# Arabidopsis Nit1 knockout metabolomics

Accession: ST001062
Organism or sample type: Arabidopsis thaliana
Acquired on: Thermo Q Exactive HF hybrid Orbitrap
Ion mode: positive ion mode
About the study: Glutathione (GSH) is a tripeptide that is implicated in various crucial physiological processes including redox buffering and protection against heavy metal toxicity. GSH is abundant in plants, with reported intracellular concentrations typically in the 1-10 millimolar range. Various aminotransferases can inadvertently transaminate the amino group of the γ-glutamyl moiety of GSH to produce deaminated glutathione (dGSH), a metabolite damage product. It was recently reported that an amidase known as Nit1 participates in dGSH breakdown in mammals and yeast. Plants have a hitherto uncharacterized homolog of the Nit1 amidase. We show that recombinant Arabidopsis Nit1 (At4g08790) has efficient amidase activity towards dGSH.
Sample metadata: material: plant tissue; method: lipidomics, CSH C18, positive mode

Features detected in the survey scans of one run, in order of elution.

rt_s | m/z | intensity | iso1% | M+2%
455 | 828.7620 | 7.3e5 | 67 | 23
455 | 747.6821 | 3.5e6 | 69 | 21
455 | 805.6849 | 2.3e6 | 62 | 22
455 | 684.6518 | 1.2e6 | - | -
456 | 780.6306 | 1.7e6 | 55 | -
456 | 706.6348 | 7.1e5 | 54 | -
456 | 325.2211 | 6.0e5 | - | -
457 | 413.2669 | 1.5e6 | - | -
457 | 682.6145 | 1.1e6 | 45 | 13
457 | 191.0707 | 9.8e5 | - | -
457 | 436.3428 | 8.1e5 | - | -
457 | 785.5877 | 6.1e5 | 62 | -
457 | 844.6051 | 7.7e5 | 52 | 27
458 | 848.6475 | 1.3e6 | 38 | -
458 | 214.0804 | 1.4e6 | - | -
459 | 842.6886 | 5.3e6 | 62 | 17
459 | 847.6442 | 2.4e6 | - | -
459 | 854.6625 | 1.7e6 | 54 | -
459 | 425.3785 | 1.2e6 | 29 | -
459 | 383.3679 | 1.0e6 | 29 | -
459 | 670.6155 | 9.8e5 | 44 | -
459 | 653.5884 | 7.4e5 | 51 | -
459 | 666.6049 | 7.2e5 | 46 | -
460 | 685.6658 | 1.8e6 | 48 | -
460 | 789.5940 | 1.6e6 | - | -
460 | 826.5973 | 1.5e6 | 53 | -
460 | 737.6219 | 1.0e6 | - | -
460 | 407.3678 | 1.0e6 | - | -
460 | 1000.7592 | 9.9e5 | 54 | -
460 | 716.6421 | 8.1e5 | 46 | -
460 | 899.6069 | 8.0e5 | 50 | -
460 | 425.8020 | 7.9e5 | - | -
460 | 635.5771 | 7.2e5 | 49 | -
460 | 861.0712 | 6.1e5 | 105 | -
460 | 549.4885 | 5.8e5 | 48 | -
460 | 413.8020 | 1.5e6 | 54 | -
460 | 214.1020 | 1.3e6 | - | -
460 | 188.0551 | 6.8e5 | - | -
461 | 141.0006 | 3.9e6 | - | -
461 | 192.1632 | 2.8e6 | 15 | -
461 | 192.1688 | 1.7e6 | 14 | -
461 | 192.4140 | 1.6e6 | - | -
461 | 192.4196 | 1.0e6 | - | -
461 | 397.3835 | 8.0e5 | 19 | -
461 | 854.6873 | 8.0e5 | - | -
461 | 392.7783 | 7.7e5 | - | -
461 | 601.4988 | 6.3e5 | - | -
461 | 859.6437 | 5.6e5 | 54 | -
461 | 850.6314 | 3.6e6 | 55 | -
461 | 766.6524 | 1.9e6 | - | -
461 | 750.6300 | 9.8e5 | - | -
461 | 191.1070 | 8.0e5 | - | -
461 | 795.6774 | 6.2e5 | 53 | -
461 | 533.4367 | 6.0e5 | 24 | -
462 | 151.0756 | 4.9e6 | - | -
462 | 772.2741 | 1.2e6 | 73 | 59
462 | 236.1680 | 2.1e6 | 15 | -
462 | 767.6561 | 9.7e5 | - | -
462 | 769.4897 | 8.7e5 | 45 | -
462 | 751.7119 | 8.6e5 | 72 | -
462 | 663.6076 | 6.6e5 | 60 | -
463 | 886.7359 | 4.2e6 | 58 | 22
463 | 908.7177 | 4.1e6 | 54 | 18
463 | 816.7238 | 2.1e6 | 59 | 28
463 | 156.1134 | 1.3e6 | - | -
463 | 790.5977 | 9.9e5 | 39 | -
463 | 896.6741 | 8.8e5 | 58 | 17
463 | 177.1642 | 6.5e5 | - | -
463 | 231.2110 | 5.7e5 | - | -
463 | 448.8412 | 1.6e6 | 59 | -
463 | 892.2448 | 1.6e6 | - | -
463 | 893.2451 | 1.5e6 | 86 | 59
463 | 772.6140 | 6.7e5 | - | -
463 | 821.6790 | 6.3e5 | 52 | -
463 | 653.5643 | 4.2e6 | 47 | 11
463 | 162.1491 | 1.4e6 | 10 | -
463 | 214.1012 | 1.3e6 | - | -
463 | 162.1535 | 1.0e6 | 10 | -
464 | 162.3999 | 6.9e5 | - | -
464 | 247.1670 | 6.4e5 | - | -
464 | 531.4933 | 6.0e5 | 42 | -
464 | 669.5372 | 6.5e5 | 44 | -
466 | 800.7297 | 2.5e6 | 64 | 19
466 | 782.7186 | 7.4e5 | 45 | 12
466 | 633.5445 | 6.2e5 | 47 | -
466 | 214.0743 | 5.8e5 | - | -
466 | 214.1021 | 1.3e6 | - | -
467 | 646.5935 | 2.0e6 | 48 | -
467 | 805.6847 | 1.4e6 | 62 | 22
468 | 392.7787 | 9.8e5 | 39 | -
468 | 722.6462 | 6.6e5 | 54 | -
468 | 784.5503 | 3.7e6 | - | -
468 | 789.6172 | 1.2e6 | 61 | 18
469 | 835.6440 | 2.4e6 | 57 | 19
469 | 302.1450 | 1.1e6 | 7 | -
470 | 830.6888 | 2.8e6 | 51 | 19
470 | 785.5537 | 2.1e6 | 24 | 5
470 | 395.3679 | 1.3e6 | - | -
470 | 770.7247 | 5.7e5 | 54 | -
470 | 775.6802 | 9.3e5 | 56 | 15
470 | 209.0811 | 8.3e5 | - | -
470 | 436.3428 | 7.9e5 | 33 | -
470 | 694.6723 | 6.8e5 | 54 | -
470 | 1037.7955 | 5.8e5 | 75 | 32
472 | 782.6463 | 3.4e6 | 52 | -
472 | 690.6388 | 2.1e6 | 49 | 11
472 | 575.5045 | 8.4e5 | 33 | -
472 | 191.0707 | 8.3e5 | - | -
472 | 765.6186 | 8.0e5 | 47 | -
472 | 787.6011 | 7.9e5 | 60 | -
472 | 425.2902 | 6.6e5 | - | -
472 | 769.4879 | 5.9e5 | 50 | -
472 | 397.3835 | 4.9e6 | 33 | 5
472 | 813.6230 | 4.6e6 | 66 | 20
472 | 710.6670 | 1.9e6 | 55 | 11
472 | 715.6401 | 1.8e6 | 56 | 15
472 | 854.6653 | 1.7e6 | 56 | -
472 | 747.6087 | 1.4e6 | 62 | -
472 | 685.6659 | 1.2e6 | 50 | 15
472 | 409.3836 | 1.2e6 | 34 | -
472 | 1032.8415 | 1.0e6 | 66 | 32
472 | 1002.7754 | 1.0e6 | 64 | 25
472 | 632.5989 | 9.3e5 | 51 | 10
472 | 884.7872 | 7.4e5 | 53 | 23
472 | 586.5932 | 1.8e6 | 44 | 12
472 | 680.6569 | 1.5e6 | 50 | 11
472 | 595.4734 | 1.3e6 | 43 | -
472 | 597.4890 | 1.1e6 | 46 | -
473 | 141.0006 | 3.9e6 | 9 | -
473 | 214.0779 | 1.6e6 | - | -
473 | 214.0804 | 1.3e6 | - | -
473 | 551.5560 | 1.2e6 | 41 | -
474 | 896.6751 | 7.4e5 | 75 | -
475 | 978.3353 | 7.4e5 | - | -
476 | 226.5611 | 3.5e6 | 10 | -
476 | 226.8111 | 3.1e6 | - | -
476 | 957.2733 | 3.0e6 | 79 | 65
476 | 934.2710 | 2.8e6 | 68 | 32
476 | 784.6616 | 2.7e6 | 62 | 22
476 | 227.0606 | 2.7e6 | 27 | -
476 | 933.2729 | 2.7e6 | - | -
476 | 226.5684 | 2.1e6 | - | -
476 | 907.3454 | 2.0e6 | 91 | 47
476 | 226.8184 | 1.9e6 | 44 | -
476 | 227.0679 | 1.6e6 | 22 | -
476 | 789.6180 | 1.6e6 | 56 | 21
476 | 227.3105 | 1.6e6 | - | -
476 | 892.2398 | 1.2e6 | 57 | 39
476 | 891.2395 | 1.1e6 | - | -
476 | 907.3978 | 9.6e5 | 85 | -
476 | 976.3370 | 8.1e5 | 92 | -
476 | 732.6467 | 7.4e5 | 52 | -
476 | 937.2720 | 7.0e5 | - | -
476 | 144.1750 | 5.9e5 | - | -
476 | 285.0102 | 5.7e5 | - | -
476 | 749.6244 | 1.4e6 | - | -
477 | 302.1450 | 1.3e6 | - | -
477 | 816.7485 | 7.5e5 | - | -
478 | 324.2174 | 3.0e6 | 22 | -
478 | 650.6246 | 1.4e6 | 48 | -
478 | 748.6836 | 7.8e5 | 26 | -
478 | 868.7922 | 6.0e5 | 68 | -
478 | 815.7445 | 9.6e5 | - | -
478 | 805.6844 | 9.4e5 | 67 | -
478 | 873.7476 | 8.7e5 | 65 | 19
479 | 413.2669 | 1.7e6 | 30 | -
479 | 747.6827 | 8.8e5 | - | -
479 | 842.6650 | 6.8e5 | 51 | -
479 | 874.7500 | 6.4e5 | 26 | -
479 | 739.6025 | 5.5e5 | 61 | -
479 | 636.5727 | 1.1e6 | 54 | 16
479 | 878.5213 | 5.7e5 | 138 | -
481 | 214.1020 | 1.2e6 | - | -
481 | 236.0740 | 9.6e5 | - | -
481 | 233.1125 | 5.8e5 | - | -
481 | 922.7335 | 2.8e6 | 54 | 21
481 | 900.7516 | 2.2e6 | 65 | -
481 | 765.6915 | 7.4e5 | 78 | 27
482 | 536.5775 | 3.0e6 | 40 | 8
482 | 409.3837 | 5.8e5 | 26 | -
483 | 784.6617 | 2.9e6 | 58 | 16
483 | 862.6935 | 1.1e6 | 58 | 19
483 | 705.5185 | 6.5e5 | 41 | 39
484 | 818.6882 | 5.5e6 | 54 | 17
484 | 670.6358 | 3.8e6 | 46 | 12
484 | 625.5775 | 3.4e6 | 43 | 10
484 | 819.6272 | 2.9e6 | 58 | 23
484 | 383.3678 | 2.6e6 | 26 | -
484 | 663.5339 | 1.5e6 | 49 | 19
484 | 823.6436 | 1.5e6 | 55 | 17
484 | 715.5471 | 9.6e5 | 54 | -
484 | 160.6480 | 8.3e5 | - | -
484 | 702.6401 | 8.5e5 | 51 | -
484 | 669.6158 | 8.0e5 | - | -
484 | 214.1016 | 1.1e6 | - | -
485 | 830.6892 | 1.4e6 | 46 | -
485 | 423.3990 | 1.2e6 | 36 | -
485 | 760.6614 | 8.2e5 | 59 | -
485 | 214.0743 | 6.8e5 | - | -
486 | 163.1331 | 1.8e6 | - | -
486 | 844.7042 | 8.6e5 | 58 | 21
486 | 159.0306 | 8.5e5 | - | -
486 | 765.6183 | 6.7e5 | 52 | -
487 | 141.0006 | 4.0e6 | - | -
487 | 835.6436 | 6.0e5 | 68 | -
488 | 749.6246 | 1.3e6 | 52 | 20
488 | 880.6284 | 6.4e5 | 52 | -
488 | 790.7089 | 6.2e5 | 58 | -
489 | 708.6307 | 1.6e6 | 46 | -
489 | 730.6509 | 2.0e6 | 59 | -
489 | 413.2670 | 1.8e6 | 26 | -
489 | 226.9517 | 5.8e5 | - | -
490 | 214.1022 | 1.3e6 | - | -
491 | 214.0804 | 1.6e6 | - | -
492 | 710.6464 | 1.5e6 | 46 | 16
493 | 967.2658 | 1.8e6 | 88 | 51
493 | 966.2649 | 1.5e6 | - | -
493 | 784.5501 | 8.4e5 | 55 | -
493 | 279.1529 | 7.9e5 | - | -
493 | 160.0231 | 6.2e5 | - | -
494 | 846.2943 | 1.3e6 | 80 | 66
495 | 380.2801 | 6.0e5 | 14 | -
496 | 597.4889 | 3.3e6 | 41 | -
496 | 646.6144 | 1.5e6 | 45 | -
496 | 878.6619 | 7.4e5 | - | -
496 | 595.4720 | 6.6e5 | 50 | -
496 | 599.5039 | 6.2e5 | 39 | -
496 | 754.6508 | 6.1e5 | - | -
497 | 858.7237 | 4.4e6 | 62 | 24
497 | 401.2904 | 3.6e6 | 22 | -
497 | 425.3783 | 3.2e6 | 40 | -
497 | 663.6084 | 1.9e6 | 46 | -
497 | 768.7248 | 1.4e6 | 54 | -
497 | 554.4447 | 1.4e6 | - | -
497 | 812.5810 | 1.4e6 | 62 | -
497 | 206.0897 | 1.3e6 | - | -
497 | 367.2681 | 8.5e5 | - | -
497 | 134.3587 | 7.7e5 | - | -
497 | 268.2189 | 1.1e6 | 45 | -
497 | 228.1053 | 9.1e5 | - | -
497 | 413.3208 | 6.2e5 | - | -
498 | 214.1022 | 1.2e6 | - | -
498 | 295.2273 | 6.6e5 | - | -
498 | 553.4415 | 2.7e6 | - | -
498 | 595.4882 | 8.0e5 | - | -
499 | 535.4308 | 5.3e6 | - | -
499 | 882.7337 | 1.6e6 | - | -
499 | 216.0950 | 1.1e6 | - | -
499 | 769.4881 | 6.5e5 | - | -
499 | 408.3712 | 1.4e6 | - | -
499 | 123.1170 | 1.1e6 | - | -
499 | 517.4775 | 1.1e6 | - | -
499 | 304.2071 | 1.0e6 | - | -
499 | 422.3871 | 1.0e6 | - | -
499 | 151.1483 | 8.4e5 | - | -
499 | 718.0253 | 8.2e5 | - | -
499 | 573.5396 | 7.0e5 | - | -
499 | 491.4618 | 1.6e6 | - | -
499 | 187.0619 | 1.4e6 | - | -
499 | 740.6870 | 1.3e6 | - | -
499 | 543.4936 | 1.2e6 | - | -
500 | 716.3270 | 1.3e6 | 31 | -
500 | 367.3367 | 1.0e6 | 27 | -
500 | 722.9944 | 7.7e5 | - | -
500 | 1163.0094 | 7.0e5 | - | -
500 | 203.1798 | 5.5e6 | 21 | -
500 | 177.1641 | 4.7e6 | - | -
500 | 395.3680 | 4.3e6 | - | -
500 | 391.3364 | 2.6e6 | 42 | -
500 | 712.6426 | 2.0e6 | 42 | -
500 | 147.1170 | 1.8e6 | - | -
500 | 159.1171 | 1.5e6 | - | -
500 | 457.3836 | 1.5e6 | - | -
500 | 133.1014 | 1.5e6 | - | -
500 | 247.2424 | 1.0e6 | - | -
500 | 121.1013 | 9.8e5 | - | -
500 | 383.3682 | 8.2e5 | - | -
500 | 329.3209 | 7.3e5 | - | -
500 | 599.5555 | 5.8e6 | 48 | 9
500 | 273.2581 | 5.4e6 | 17 | -
500 | 463.4307 | 5.3e6 | 28 | -
500 | 231.2111 | 4.8e6 | 11 | -
500 | 545.5090 | 4.7e6 | 46 | -
500 | 245.2267 | 4.4e6 | 23 | -
500 | 717.6152 | 4.3e6 | - | -
500 | 163.1483 | 4.2e6 | 7 | -
500 | 285.2580 | 3.8e6 | 19 | -
500 | 407.3679 | 3.5e6 | - | -
500 | 135.1170 | 3.5e6 | - | -
500 | 257.2267 | 3.4e6 | 10 | -
500 | 325.2895 | 3.3e6 | 17 | -
500 | 353.3209 | 3.1e6 | - | -
500 | 271.2424 | 3.0e6 | 12 | -
500 | 421.3832 | 3.0e6 | - | -
500 | 449.4146 | 2.7e6 | 36 | -
500 | 475.4309 | 2.6e6 | 36 | -
500 | 137.1327 | 2.6e6 | - | -
500 | 299.2738 | 2.5e6 | 12 | -
500 | 355.3366 | 2.5e6 | 23 | -
500 | 744.7037 | 2.4e6 | 44 | -
500 | 339.3052 | 2.4e6 | - | -
500 | 743.6825 | 2.4e6 | - | -
500 | 393.3522 | 2.3e6 | 22 | -
500 | 219.2110 | 2.3e6 | - | -
500 | 749.6233 | 2.3e6 | 54 | -
500 | 313.2893 | 2.2e6 | 18 | -
500 | 489.4460 | 2.1e6 | 43 | -
500 | 423.3993 | 2.1e6 | 27 | -
500 | 287.2738 | 2.1e6 | - | -
500 | 717.0118 | 2.0e6 | - | -
500 | 161.1327 | 2.0e6 | - | -
500 | 693.7907 | 2.0e6 | - | -
500 | 396.3712 | 2.0e6 | - | -
500 | 170.4054 | 1.9e6 | - | -
500 | 175.1484 | 1.9e6 | - | -
500 | 461.4149 | 1.8e6 | 48 | -
500 | 864.6771 | 1.5e6 | - | -
500 | 503.4617 | 1.5e6 | - | -
500 | 261.2581 | 1.5e6 | - | -
500 | 435.3992 | 1.5e6 | - | -
500 | 557.5088 | 1.4e6 | - | -
500 | 170.4099 | 1.4e6 | - | -
500 | 243.2113 | 1.4e6 | - | -
500 | 215.1796 | 1.4e6 | - | -
500 | 128.0622 | 1.4e6 | - | -
500 | 587.5552 | 1.3e6 | - | -
500 | 673.5933 | 1.2e6 | - | -
500 | 229.1955 | 1.2e6 | - | -
500 | 678.6106 | 1.2e6 | - | -
500 | 694.7476 | 1.1e6 | - | -
500 | 233.2267 | 1.1e6 | - | -
500 | 571.5248 | 1.1e6 | 35 | -
500 | 170.6565 | 1.1e6 | - | -
500 | 529.4772 | 1.1e6 | - | -
500 | 741.7559 | 1.1e6 | - | -
500 | 585.5399 | 1.0e6 | - | -
500 | 145.1013 | 1.0e6 | - | -
500 | 315.3052 | 9.4e5 | - | -
500 | 174.6624 | 9.0e5 | - | -
500 | 301.2893 | 7.8e5 | - | -
500 | 170.6605 | 7.7e5 | - | -
500 | 871.5738 | 7.4e5 | - | -
500 | 174.6664 | 6.6e5 | - | -
501 | 711.4425 | 1.2e6 | - | -
501 | 311.2737 | 6.5e5 | - | -
501 | 721.9619 | 1.4e6 | - | -
501 | 519.4928 | 8.4e5 | - | -
502 | 677.6079 | 3.8e6 | - | -
502 | 737.6005 | 3.6e6 | 66 | 17
502 | 863.6743 | 1.4e6 | - | -
502 | 180.4033 | 9.0e5 | - | -
502 | 779.5844 | 1.0e6 | - | -
502 | 780.5883 | 8.1e5 | - | -
502 | 771.6055 | 6.2e5 | - | -
502 | 689.5885 | 6.2e5 | - | -
503 | 698.5894 | 2.1e6 | 49 | -
503 | 812.6561 | 1.6e6 | 49 | -
503 | 784.5505 | 8.7e5 | - | -
503 | 817.6120 | 8.3e5 | - | -
503 | 807.6990 | 6.3e5 | - | -
503 | 1032.2914 | 2.2e6 | 94 | -
503 | 1031.2903 | 1.8e6 | - | -
504 | 131.1626 | 2.4e6 | - | -
504 | 1007.2911 | 2.0e6 | 99 | 88
504 | 981.1614 | 1.3e6 | - | -
504 | 1050.3583 | 1.0e6 | 82 | 107
505 | 245.0656 | 2.5e6 | - | -
505 | 245.3155 | 2.4e6 | - | -
505 | 245.5652 | 2.4e6 | 30 | -
505 | 981.4005 | 1.8e6 | - | -
505 | 245.0736 | 1.6e6 | - | -
505 | 245.3237 | 1.5e6 | - | -
505 | 245.5732 | 1.5e6 | 19 | -
505 | 981.3728 | 1.4e6 | - | -
505 | 245.8150 | 1.4e6 | 24 | -
505 | 214.1011 | 1.3e6 | - | -
505 | 965.2556 | 9.3e5 | 85 | 98
505 | 245.8231 | 8.2e5 | - | -
505 | 679.6190 | 1.2e6 | 65 | -
505 | 1034.2911 | 1.1e6 | - | -
505 | 219.0479 | 8.2e5 | - | -
506 | 160.0231 | 5.6e5 | - | -
506 | 279.1517 | 6.4e5 | - | -
507 | 697.6298 | 2.9e6 | 52 | 13
507 | 719.6114 | 2.4e6 | 53 | -
507 | 742.6886 | 9.0e5 | - | -
507 | 941.6532 | 3.6e6 | 75 | 27
508 | 658.6147 | 1.2e6 | 54 | -
508 | 902.5891 | 7.0e5 | 57 | 34
509 | 696.6879 | 2.4e6 | 44 | 11
509 | 746.6824 | 2.1e6 | 46 | 14
509 | 216.1545 | 1.5e6 | 16 | -
509 | 951.7388 | 1.2e6 | 73 | 34
509 | 216.1612 | 1.0e6 | 17 | -
509 | 216.4053 | 9.2e5 | - | -
509 | 708.6880 | 6.4e5 | 52 | -
509 | 216.4120 | 5.6e5 | - | -
509 | 660.6302 | 1.1e6 | - | -
510 | 295.2273 | 5.8e5 | 15 | -
511 | 795.6302 | 3.1e6 | 62 | 19
